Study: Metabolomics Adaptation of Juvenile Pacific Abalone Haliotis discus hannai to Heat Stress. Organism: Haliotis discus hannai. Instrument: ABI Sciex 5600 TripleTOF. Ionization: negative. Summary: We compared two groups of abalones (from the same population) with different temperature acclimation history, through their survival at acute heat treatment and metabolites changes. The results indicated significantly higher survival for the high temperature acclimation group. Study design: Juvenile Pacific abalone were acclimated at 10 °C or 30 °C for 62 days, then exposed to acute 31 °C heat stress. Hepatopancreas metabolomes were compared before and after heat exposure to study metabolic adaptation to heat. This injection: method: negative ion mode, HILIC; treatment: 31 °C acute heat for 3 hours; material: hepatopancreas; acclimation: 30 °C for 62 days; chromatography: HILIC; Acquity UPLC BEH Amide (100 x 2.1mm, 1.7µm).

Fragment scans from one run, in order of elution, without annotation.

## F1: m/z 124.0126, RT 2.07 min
80.955 , 259; 79.958 , 999; 61.989 , 107

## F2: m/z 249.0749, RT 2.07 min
184.998 , 26; 149.043 , 134; 135.031 , 999; 134.015 , 26; 108.018 , 114; 106.045 , 26; 93.035 , 39; 92.024 , 52; 80.955 , 26; 79.959 , 39; 65.999 , 26; 59.014 , 26

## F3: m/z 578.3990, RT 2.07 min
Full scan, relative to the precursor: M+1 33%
519.290 , 241; 504.338 , 46; 477.283 , 999; 459.268 , 114; 401.168 , 46; 301.224 , 325; 281.254 , 23; 273.054 , 23; 257.230 , 23; 217.068 , 23; 193.070 , 114; 175.057 , 69; 157.050 , 46; 137.993 , 91; 124.973 , 91; 123.981 , 23; 122.975 , 114; 94.980 , 46; 83.014 , 91; 73.034 , 23; 59.013 , 386; 55.019 , 46

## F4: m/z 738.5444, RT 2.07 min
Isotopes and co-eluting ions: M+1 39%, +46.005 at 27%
736.214 , 35; 679.411 , 35; 519.303 , 35; 500.281 , 35; 482.263 , 35; 480.308 , 53; 477.295 , 71; 459.271 , 35; 454.274 , 35; 453.301 , 35; 452.278 , 140; 303.232 , 999; 302.217 , 175; 301.217 , 71; 275.200 , 230; 259.249 , 35; 255.231 , 261; 227.203 , 53; 122.974 , 35

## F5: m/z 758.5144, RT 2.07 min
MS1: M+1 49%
741.436 , 39; 740.388 , 39; 738.504 , 999; 736.180 , 39; 708.451 , 39; 684.435 , 39; 565.251 , 39; 500.256 , 39; 484.215 , 39; 480.238 , 39; 478.256 , 39; 474.266 , 77; 473.260 , 39; 452.275 , 77; 303.235 , 284; 302.225 , 39; 301.217 , 576; 277.220 , 116; 275.202 , 77; 257.239 , 39; 255.228 , 39; 192.019 , 39

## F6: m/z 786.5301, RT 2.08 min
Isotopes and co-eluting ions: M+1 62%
758.473 , 212; 754.515 , 43; 736.489 , 999; 726.493 , 43; 724.494 , 161; 712.485 , 611; 710.484 , 64; 709.458 , 64; 666.426 , 107; 665.422 , 107; 639.403 , 86; 597.352 , 43; 452.269 , 43; 301.222 , 197; 289.181 , 43; 277.220 , 43; 275.197 , 86; 257.228 , 43; 253.207 , 21; 227.203 , 107; 122.975 , 21; 59.019 , 21

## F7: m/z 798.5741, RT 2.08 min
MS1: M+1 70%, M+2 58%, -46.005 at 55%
788.515 , 71; 748.562 , 71; 741.505 , 71; 739.443 , 71; 738.492 , 609; 737.492 , 71; 736.489 , 201; 724.502 , 999; 721.513 , 71; 714.501 , 71; 678.459 , 71; 677.446 , 95; 651.413 , 47; 466.291 , 47; 452.269 , 47; 315.237 , 47; 303.237 , 47; 301.209 , 47; 277.220 , 47; 275.204 , 95; 255.226 , 47; 122.975 , 154

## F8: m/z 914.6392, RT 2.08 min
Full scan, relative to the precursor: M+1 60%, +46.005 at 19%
840.556 , 70; 812.534 , 69; 764.514 , 231; 750.509 , 44; 738.511 , 999; 692.447 , 22; 691.431 , 49; 301.214 , 29; 275.195 , 29; 135.047 , 37

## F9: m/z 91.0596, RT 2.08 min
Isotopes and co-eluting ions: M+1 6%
74.994 , 500; 64.021 , 428; 59.967 , 999

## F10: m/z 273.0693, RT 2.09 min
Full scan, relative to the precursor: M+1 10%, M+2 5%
165.066 , 999; 123.056 , 187; 104.034 , 29; 82.028 , 44; 80.966 , 34; 59.015 , 65

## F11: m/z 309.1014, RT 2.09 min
273.052 , 101; 229.085 , 253; 181.027 , 101; 179.114 , 152; 170.043 , 101; 165.066 , 687; 161.093 , 152; 131.074 , 152; 130.054 , 253; 129.058 , 51; 123.052 , 202; 112.040 , 101; 110.024 , 363; 105.017 , 152; 104.034 , 999; 100.046 , 101; 98.025 , 101; 96.958 , 101; 82.029 , 202; 80.967 , 101; 59.012 , 152; 42.001 , 51

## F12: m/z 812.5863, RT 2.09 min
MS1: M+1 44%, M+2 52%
750.509 , 22; 738.503 , 999; 691.430 , 43; 275.202 , 69; 227.200 , 24

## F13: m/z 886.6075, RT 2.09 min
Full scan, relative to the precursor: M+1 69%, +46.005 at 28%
836.494 , 24; 824.535 , 24; 812.525 , 374; 810.008 , 24; 765.478 , 24; 762.537 , 24; 753.468 , 35; 750.513 , 47; 738.511 , 999; 737.507 , 24; 736.484 , 193; 692.439 , 24; 691.438 , 35; 665.403 , 35; 480.302 , 35; 303.239 , 47; 301.209 , 35; 275.204 , 47; 135.040 , 35

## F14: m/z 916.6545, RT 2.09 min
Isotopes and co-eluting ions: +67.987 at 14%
886.555 , 259; 854.580 , 72; 842.565 , 287; 824.522 , 108; 812.541 , 108; 795.487 , 72; 766.540 , 999; 765.540 , 72; 736.477 , 144; 483.272 , 72; 329.242 , 36; 326.940 , 72; 303.225 , 36; 301.204 , 36; 281.235 , 36; 163.039 , 36; 137.986 , 398; 135.044 , 108; 122.975 , 181; 91.057 , 72; 80.966 , 72; 61.991 , 36

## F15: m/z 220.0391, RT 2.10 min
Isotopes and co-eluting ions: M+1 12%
202.015 , 27; 124.011 , 27; 121.995 , 36; 112.043 , 36; 106.982 , 45; 94.027 , 36; 80.966 , 999; 79.958 , 263

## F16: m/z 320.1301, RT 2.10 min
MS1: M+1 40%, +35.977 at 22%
320.126 , 409; 224.083 , 272; 200.074 , 999; 176.054 , 409; 172.079 , 272; 170.061 , 272; 166.015 , 409; 157.052 , 272; 149.995 , 136; 148.046 , 272; 142.068 , 545; 137.035 , 136; 128.051 , 136; 126.912 , 136; 124.012 , 136; 122.969 , 136; 116.930 , 136; 106.982 , 136; 80.964 , 272; 79.963 , 136; 61.989 , 272; 42.003 , 136

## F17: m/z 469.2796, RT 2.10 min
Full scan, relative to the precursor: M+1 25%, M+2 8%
451.241 , 360; 255.233 , 999; 241.228 , 23; 213.021 , 80; 195.006 , 102; 152.996 , 166; 140.985 , 23; 138.980 , 35; 124.006 , 23; 122.977 , 47; 79.958 , 23

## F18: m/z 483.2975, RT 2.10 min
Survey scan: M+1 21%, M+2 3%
255.235 , 999; 227.033 , 21; 152.996 , 58

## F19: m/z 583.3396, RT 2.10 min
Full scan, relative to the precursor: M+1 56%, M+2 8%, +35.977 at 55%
583.335 , 120; 565.328 , 160; 553.290 , 999; 535.181 , 120; 529.245 , 80; 524.329 , 80; 492.167 , 120; 475.151 , 160; 409.238 , 80; 357.179 , 80; 355.192 , 396; 301.214 , 339; 284.130 , 80; 236.934 , 120; 227.031 , 80; 178.883 , 80; 172.956 , 80; 152.994 , 80; 131.069 , 80; 122.974 , 120; 78.957 , 80; 61.986 , 120

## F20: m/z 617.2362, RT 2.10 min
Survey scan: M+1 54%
599.300 , 112; 585.173 , 112; 583.203 , 168; 573.214 , 280; 557.188 , 112; 553.303 , 168; 542.193 , 112; 541.186 , 999; 514.194 , 112; 513.197 , 413; 475.151 , 112; 409.213 , 168; 408.210 , 112; 355.205 , 56; 329.035 , 56; 282.103 , 56; 189.053 , 56; 165.052 , 112; 153.001 , 56; 122.980 , 112; 119.975 , 56; 116.927 , 56

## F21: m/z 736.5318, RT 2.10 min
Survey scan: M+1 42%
734.224 , 24; 617.208 , 24; 541.193 , 49; 513.197 , 24; 483.275 , 24; 480.253 , 24; 465.244 , 24; 457.213 , 24; 452.269 , 60; 434.245 , 24; 329.239 , 36; 303.227 , 61; 301.214 , 999; 281.242 , 36; 275.213 , 24; 257.228 , 61; 255.230 , 238; 251.199 , 24; 227.198 , 36

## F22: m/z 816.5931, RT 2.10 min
792.572 , 35; 766.520 , 319; 764.510 , 132; 757.493 , 35; 754.533 , 259; 742.538 , 999; 741.538 , 35; 740.513 , 46; 739.512 , 85; 730.528 , 35; 718.544 , 58; 696.469 , 142; 695.457 , 163; 671.471 , 35; 669.462 , 46; 279.236 , 35; 278.222 , 23; 277.217 , 46; 255.233 , 35; 87.012 , 23; 61.991 , 46; 59.017 , 23

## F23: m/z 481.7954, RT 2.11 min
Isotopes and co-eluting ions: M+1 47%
464.272 , 500; 410.231 , 250; 409.310 , 250; 255.242 , 250; 243.168 , 250; 171.010 , 250; 155.979 , 214; 152.994 , 214; 150.974 , 214; 140.985 , 214; 137.989 , 214; 124.975 , 250; 124.011 , 250; 122.975 , 999; 116.932 , 214; 116.044 , 214; 94.975 , 250; 83.926 , 214; 83.015 , 214; 80.969 , 214; 79.956 , 214; 58.035 , 214

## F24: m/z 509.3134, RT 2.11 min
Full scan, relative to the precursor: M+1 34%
281.247 , 999; 227.029 , 20; 152.996 , 54

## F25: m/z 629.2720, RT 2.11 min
509.299 , 306; 485.286 , 23; 484.265 , 23; 483.270 , 169; 456.229 , 23; 281.247 , 999; 255.233 , 58; 245.049 , 35; 227.031 , 35; 152.994 , 46; 122.978 , 157

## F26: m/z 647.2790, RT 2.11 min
630.253 , 90; 629.252 , 90; 603.239 , 90; 597.228 , 90; 571.211 , 180; 559.187 , 90; 543.235 , 90; 509.210 , 90; 485.273 , 90; 484.252 , 90; 483.266 , 999; 255.235 , 90; 200.130 , 90; 195.002 , 90; 140.987 , 360; 123.976 , 90; 122.974 , 180; 94.977 , 90; 79.955 , 77; 78.957 , 77; 62.980 , 77; 61.986 , 270

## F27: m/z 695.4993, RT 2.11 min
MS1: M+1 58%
663.248 , 666; 647.434 , 333; 647.234 , 333; 571.194 , 666; 543.189 , 333; 484.274 , 333; 483.285 , 666; 455.206 , 333; 439.224 , 666; 409.250 , 333; 391.224 , 999; 303.222 , 333; 277.229 , 666; 255.235 , 666; 243.047 , 666; 242.058 , 333; 152.986 , 333; 140.977 , 333; 137.989 , 666; 124.011 , 666; 122.978 , 666; 78.957 , 333

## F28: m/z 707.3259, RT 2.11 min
695.453 , 98; 689.437 , 33; 647.241 , 33; 631.206 , 33; 517.178 , 28; 509.311 , 28; 506.259 , 28; 484.277 , 33; 483.270 , 65; 479.428 , 28; 464.103 , 28; 429.206 , 33; 409.230 , 33; 391.230 , 33; 375.944 , 33; 273.057 , 33; 255.240 , 33; 222.996 , 33; 222.047 , 33; 122.975 , 999; 94.981 , 98; 79.958 , 65

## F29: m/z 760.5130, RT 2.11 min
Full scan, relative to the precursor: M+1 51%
728.205 , 42; 716.222 , 42; 710.472 , 999; 707.423 , 42; 707.269 , 42; 686.458 , 126; 639.357 , 42; 500.269 , 126; 486.302 , 84; 485.283 , 42; 484.265 , 169; 483.279 , 169; 303.227 , 42; 301.221 , 42; 277.227 , 84; 276.053 , 42; 275.207 , 84; 274.058 , 42; 256.233 , 42; 251.194 , 42; 227.200 , 84; 122.978 , 42

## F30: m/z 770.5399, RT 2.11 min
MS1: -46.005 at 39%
760.486 , 190; 718.545 , 190; 713.513 , 190; 711.450 , 95; 710.461 , 999; 696.480 , 472; 686.433 , 95; 682.315 , 95; 674.296 , 95; 486.289 , 95; 485.273 , 95; 484.283 , 95; 483.273 , 380; 303.235 , 95; 301.204 , 190; 286.056 , 285; 278.208 , 95; 275.200 , 190; 227.207 , 95; 213.199 , 95; 122.974 , 95; 61.989 , 190

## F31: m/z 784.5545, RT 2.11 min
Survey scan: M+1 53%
710.480 , 999; 275.197 , 127; 227.203 , 80

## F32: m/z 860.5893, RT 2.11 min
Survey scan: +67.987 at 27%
801.464 , 37; 798.518 , 37; 790.536 , 112; 786.503 , 999; 785.471 , 37; 764.526 , 37; 740.498 , 49; 739.424 , 61; 716.531 , 237; 713.397 , 61; 710.472 , 300; 484.277 , 49; 483.260 , 77; 303.225 , 49; 301.217 , 80; 277.215 , 37; 275.204 , 37; 227.198 , 24; 135.047 , 61; 122.977 , 67; 94.975 , 24; 91.055 , 61

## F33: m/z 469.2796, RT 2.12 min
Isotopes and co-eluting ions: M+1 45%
451.253 , 330; 403.163 , 30; 255.235 , 999; 241.217 , 51; 213.019 , 84; 195.012 , 30; 184.072 , 20; 152.998 , 40; 122.977 , 30; 120.968 , 20; 78.959 , 20

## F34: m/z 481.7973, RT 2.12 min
469.260 , 100; 451.247 , 400; 410.248 , 100; 291.029 , 100; 255.231 , 999; 241.221 , 100; 213.012 , 100; 152.994 , 200; 138.982 , 86; 137.981 , 86; 127.057 , 86; 125.091 , 86; 124.972 , 86; 123.981 , 86; 122.977 , 500; 112.006 , 86; 99.007 , 86; 83.053 , 86; 80.966 , 86; 79.958 , 100; 78.919 , 86; 63.961 , 86

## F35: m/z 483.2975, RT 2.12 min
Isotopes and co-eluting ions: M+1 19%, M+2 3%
255.246 , 999; 245.043 , 90; 227.033 , 82; 171.006 , 26; 152.996 , 290

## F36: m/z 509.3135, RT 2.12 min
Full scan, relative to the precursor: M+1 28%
483.270 , 434; 281.247 , 396; 255.233 , 999; 227.031 , 24; 152.998 , 45

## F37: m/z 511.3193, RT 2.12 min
509.286 , 283; 451.322 , 530; 283.252 , 244; 282.252 , 139; 281.247 , 999; 245.045 , 35; 152.994 , 35; 59.014 , 136

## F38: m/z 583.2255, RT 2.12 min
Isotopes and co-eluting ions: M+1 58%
553.294 , 999; 547.185 , 407; 535.175 , 407; 511.289 , 326; 492.152 , 326; 475.148 , 326; 451.331 , 617; 355.198 , 244; 252.919 , 244; 236.921 , 526; 227.031 , 326; 178.883 , 244; 172.956 , 244; 131.071 , 163; 130.945 , 163; 122.975 , 163; 116.929 , 163; 100.933 , 163; 98.954 , 163; 96.958 , 163; 78.962 , 163; 61.990 , 163

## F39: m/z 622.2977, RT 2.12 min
583.349 , 20; 583.189 , 81; 554.289 , 20; 483.266 , 142; 255.237 , 27; 137.988 , 999; 122.974 , 34; 80.966 , 92; 79.955 , 27

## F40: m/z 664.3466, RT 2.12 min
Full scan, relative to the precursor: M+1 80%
646.176 , 22; 628.357 , 22; 622.326 , 22; 584.204 , 22; 554.309 , 22; 509.330 , 45; 484.271 , 45; 483.273 , 150; 256.240 , 22; 180.035 , 999; 152.982 , 22; 137.988 , 111; 122.980 , 22

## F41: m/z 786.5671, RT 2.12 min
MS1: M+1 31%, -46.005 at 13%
736.481 , 34; 724.494 , 59; 712.493 , 999; 711.473 , 34; 709.476 , 34; 666.426 , 43; 665.418 , 85; 639.413 , 34; 484.271 , 26; 483.266 , 58; 303.232 , 34; 302.051 , 26; 277.220 , 118; 227.207 , 103

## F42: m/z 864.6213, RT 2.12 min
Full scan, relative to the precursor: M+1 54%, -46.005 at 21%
790.536 , 999; 712.489 , 77; 301.219 , 61; 281.245 , 22

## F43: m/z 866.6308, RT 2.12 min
864.567 , 91; 804.558 , 143; 792.561 , 999; 791.540 , 25; 790.548 , 186; 789.541 , 23; 764.522 , 23; 746.484 , 43; 745.482 , 91; 719.449 , 31; 329.249 , 48; 281.247 , 23; 87.011 , 58

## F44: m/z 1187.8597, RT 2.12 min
866.597 , 413; 807.486 , 35; 804.574 , 104; 792.537 , 999; 791.536 , 35; 790.548 , 35; 789.549 , 35; 778.465 , 35; 764.514 , 35; 746.491 , 104; 745.474 , 104; 719.475 , 69; 716.523 , 35; 666.422 , 35; 506.325 , 35; 484.277 , 259; 483.273 , 269; 329.260 , 69; 303.230 , 35; 301.217 , 35; 255.237 , 35; 85.036 , 30

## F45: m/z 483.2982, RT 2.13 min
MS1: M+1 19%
255.255 , 999; 245.047 , 95; 227.035 , 111; 171.008 , 32; 152.998 , 321

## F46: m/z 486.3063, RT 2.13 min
483.272 , 632; 258.241 , 31; 257.237 , 35; 256.235 , 72; 255.235 , 999; 152.998 , 36

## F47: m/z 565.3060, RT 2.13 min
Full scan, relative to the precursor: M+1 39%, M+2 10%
548.238 , 23; 547.231 , 58; 521.251 , 35; 505.257 , 23; 493.253 , 23; 486.280 , 156; 483.272 , 999; 481.738 , 23; 477.267 , 23; 449.261 , 23; 258.241 , 92; 257.235 , 114; 256.237 , 208; 255.233 , 525; 245.054 , 23; 227.031 , 58; 153.000 , 46; 122.977 , 46; 112.959 , 23; 95.954 , 23

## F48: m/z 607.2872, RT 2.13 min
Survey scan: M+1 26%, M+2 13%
483.269 , 39; 122.977 , 999; 94.981 , 33; 79.956 , 53

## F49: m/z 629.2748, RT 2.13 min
607.329 , 62; 555.073 , 31; 513.175 , 31; 509.245 , 31; 485.276 , 62; 484.265 , 62; 483.276 , 894; 456.237 , 62; 455.184 , 31; 451.295 , 31; 429.162 , 31; 404.262 , 31; 353.795 , 31; 302.220 , 31; 256.237 , 31; 255.233 , 226; 152.996 , 62; 122.974 , 999; 94.979 , 124; 80.917 , 62; 79.956 , 93; 61.991 , 31

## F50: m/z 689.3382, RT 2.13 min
646.268 , 42; 629.294 , 21; 485.273 , 21; 484.258 , 42; 483.272 , 63; 255.242 , 42; 205.026 , 999; 183.000 , 21; 177.033 , 42; 124.007 , 42; 122.974 , 42

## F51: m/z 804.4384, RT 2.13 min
752.527 , 49; 742.492 , 24; 730.532 , 135; 722.456 , 24; 689.462 , 24; 684.482 , 24; 683.516 , 24; 484.271 , 49; 483.266 , 999; 481.738 , 24; 480.305 , 49; 329.249 , 24; 327.240 , 24; 320.073 , 24; 301.207 , 24; 281.247 , 24; 255.230 , 24; 241.221 , 24; 205.034 , 98; 137.984 , 24; 122.975 , 24; 87.007 , 49

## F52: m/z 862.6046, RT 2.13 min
804.542 , 50; 803.517 , 50; 800.525 , 99; 788.518 , 999; 787.461 , 50; 785.479 , 50; 742.453 , 50; 741.451 , 74; 730.551 , 50; 715.436 , 50; 712.492 , 124; 484.286 , 50; 483.276 , 223; 303.239 , 74; 301.216 , 50; 277.215 , 50; 255.235 , 25; 135.044 , 50; 122.975 , 25; 83.051 , 25; 61.989 , 25; 59.013 , 25

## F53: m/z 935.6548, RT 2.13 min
862.560 , 23; 788.530 , 87; 483.276 , 999; 451.247 , 60

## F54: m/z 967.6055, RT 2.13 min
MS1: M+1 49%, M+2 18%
483.272 , 999

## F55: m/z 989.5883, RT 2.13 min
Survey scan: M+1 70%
483.272 , 999

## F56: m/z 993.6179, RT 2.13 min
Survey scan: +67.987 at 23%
991.344 , 22; 989.946 , 22; 989.668 , 22; 989.540 , 911; 989.363 , 44; 510.914 , 22; 509.501 , 22; 509.292 , 973; 508.265 , 44; 485.258 , 44; 484.283 , 44; 483.266 , 999; 481.788 , 22; 255.237 , 44; 242.040 , 22; 215.046 , 22; 213.062 , 22; 192.023 , 22

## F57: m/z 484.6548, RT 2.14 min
256.237 , 999; 255.235 , 316; 152.996 , 51

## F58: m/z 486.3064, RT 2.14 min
484.274 , 191; 258.239 , 186; 257.239 , 174; 256.235 , 999; 255.233 , 378; 152.994 , 34

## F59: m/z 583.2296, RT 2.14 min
565.188 , 171; 553.294 , 999; 547.169 , 520; 537.260 , 171; 535.165 , 378; 517.168 , 171; 492.158 , 395; 486.268 , 542; 483.279 , 171; 475.157 , 463; 355.192 , 286; 258.241 , 553; 257.242 , 286; 256.240 , 814; 255.230 , 286; 236.925 , 678; 227.037 , 229; 172.954 , 171; 131.071 , 286; 122.974 , 229; 116.930 , 171; 74.022 , 114

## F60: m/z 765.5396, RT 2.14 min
762.518 , 284; 713.498 , 110; 712.507 , 83; 703.514 , 110; 691.508 , 999; 690.500 , 138; 688.492 , 438; 673.464 , 83; 644.451 , 138; 483.269 , 138; 481.319 , 83; 480.308 , 110; 304.234 , 83; 303.237 , 214; 302.222 , 368; 301.214 , 586; 256.237 , 110; 255.226 , 110; 228.208 , 83; 227.203 , 138; 61.987 , 83; 59.012 , 55

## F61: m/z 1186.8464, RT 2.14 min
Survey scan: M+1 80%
765.528 , 179; 715.523 , 24; 713.453 , 24; 703.507 , 24; 691.508 , 94; 690.503 , 24; 689.495 , 20; 687.239 , 20; 661.371 , 20; 657.268 , 20; 646.193 , 20; 645.422 , 20; 643.424 , 24; 566.214 , 20; 485.289 , 24; 484.265 , 47; 483.272 , 999; 481.772 , 24; 481.294 , 24; 401.106 , 20; 302.227 , 24; 301.221 , 24

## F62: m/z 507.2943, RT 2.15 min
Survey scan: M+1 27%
489.294 , 20; 471.250 , 41; 463.207 , 20; 399.276 , 41; 279.233 , 999; 279.085 , 20; 277.220 , 20; 245.047 , 41; 229.028 , 20; 227.037 , 41; 193.997 , 20; 179.992 , 20; 153.000 , 61; 136.992 , 20; 122.981 , 41; 61.990 , 20

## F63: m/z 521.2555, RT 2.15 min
507.261 , 999; 503.250 , 333; 461.086 , 333; 333.106 , 285; 329.127 , 285; 316.048 , 285; 307.281 , 666; 299.018 , 333; 293.243 , 666; 282.982 , 333; 282.252 , 333; 279.238 , 999; 227.035 , 666; 208.952 , 333; 153.005 , 333; 136.983 , 285; 129.109 , 285; 126.908 , 285; 122.978 , 666; 111.082 , 285; 80.916 , 333; 59.009 , 333
